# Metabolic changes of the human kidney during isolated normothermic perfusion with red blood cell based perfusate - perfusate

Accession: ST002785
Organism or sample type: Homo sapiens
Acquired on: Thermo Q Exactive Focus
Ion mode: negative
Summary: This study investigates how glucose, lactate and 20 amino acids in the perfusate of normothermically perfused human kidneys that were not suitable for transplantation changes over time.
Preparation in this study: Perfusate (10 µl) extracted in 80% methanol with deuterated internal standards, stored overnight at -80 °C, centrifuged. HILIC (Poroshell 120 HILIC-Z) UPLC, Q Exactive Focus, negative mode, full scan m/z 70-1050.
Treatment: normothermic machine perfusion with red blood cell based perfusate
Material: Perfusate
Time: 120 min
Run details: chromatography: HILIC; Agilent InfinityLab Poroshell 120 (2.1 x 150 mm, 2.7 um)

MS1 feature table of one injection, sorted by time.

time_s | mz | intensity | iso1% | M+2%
120 | 353.200 | 4.6e4 | - | -
120 | 258.921 | 4.3e4 | - | -
120 | 191.108 | 4.1e4 | - | -
120 | 160.046 | 3.4e4 | - | -
120 | 147.012 | 3.4e4 | - | -
120 | 295.107 | 3.2e4 | - | -
120 | 266.089 | 3.2e4 | - | -
120 | 206.163 | 3.2e4 | - | -
120 | 411.384 | 3.1e4 | - | -
120 | 116.035 | 3.0e4 | - | -
120 | 277.217 | 2.7e5 | 16 | -
120 | 225.007 | 2.7e5 | - | -
120 | 313.191 | 2.5e5 | 20 | 32
120 | 511.473 | 2.2e5 | 36 | -
120 | 349.205 | 2.1e5 | - | -
120 | 539.504 | 1.7e5 | 41 | -
120 | 542.318 | 1.4e5 | 33 | -
120 | 365.237 | 1.2e5 | - | -
120 | 192.990 | 1.2e5 | - | -
120 | 329.269 | 9.2e4 | - | -
120 | 124.984 | 8.0e4 | - | -
120 | 289.193 | 7.7e4 | - | -
120 | 378.312 | 7.6e4 | - | -
120 | 277.060 | 7.2e4 | - | -
120 | 137.024 | 6.6e4 | - | -
120 | 268.801 | 6.4e4 | - | -
120 | 561.487 | 6.3e4 | - | -
120 | 567.535 | 6.1e4 | - | -
120 | 533.455 | 5.5e4 | - | -
120 | 270.088 | 5.5e4 | - | -
120 | 302.984 | 4.6e4 | - | -
120 | 88.004 | 3.8e4 | - | -
120 | 244.961 | 3.6e4 | - | -
120 | 211.134 | 3.5e4 | - | -
120 | 147.056 | 3.3e4 | - | -
121 | 510.611 | 2.1e5 | 43 | -
121 | 301.238 | 1.8e5 | - | -
121 | 327.253 | 1.8e5 | 20 | -
121 | 239.201 | 1.6e5 | - | -
121 | 323.189 | 1.3e5 | - | -
